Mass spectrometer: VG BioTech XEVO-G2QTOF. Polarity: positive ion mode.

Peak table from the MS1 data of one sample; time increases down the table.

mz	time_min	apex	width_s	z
187.110	0.96	8.1e2	1	-
146.046	0.96	6.8e2	1	-
137.082	0.96	5.9e2	1	-
545.128	0.96	5.4e2	1	-
516.197	0.96	4.5e2	1	-
275.993	0.97	1.6e3	8	-
146.117	0.97	9.2e2	2	-
739.157	0.97	6.5e2	2	-
505.171	0.97	4.8e2	1	-
505.180	0.97	5.5e2	1	-
150.076	0.97	9.1e2	2	-
525.669	0.97	7.5e2	3	-
460.198	0.97	7.4e2	1	-
354.110	0.97	7.3e2	1	-
275.068	0.97	6.4e2	3	-
128.042	0.97	6.3e2	2	-
188.131	0.97	4.9e2	2	-
241.155	0.97	1.5e3	3	-
490.172	0.97	1.2e3	0	-
137.060	0.97	9.1e2	2	-
147.063	0.97	8.0e2	1	-
220.118	0.97	5.0e2	3	-
355.112	0.97	5.0e2	2	-
496.204	0.97	4.8e2	1	-
335.074	0.97	1.6e3	5	1
576.099	0.97	1.3e3	3	-
128.070	0.97	1.0e3	3	-
247.058	0.97	7.7e2	1	-
154.086	0.98	9.1e2	2	-
279.043	0.98	5.4e2	2	-
659.190	0.98	4.6e2	3	-
169.035	0.98	5.7e2	3	-
664.125	0.98	5.2e2	2	-
490.182	0.98	8.4e2	2	-
837.126	0.98	7.2e2	1	-
405.011	0.98	5.3e2	3	-
460.203	0.98	1.2e3	1	-
354.108	0.98	8.5e2	3	-
805.184	0.98	4.8e2	1	-
307.076	0.98	6.2e2	2	-
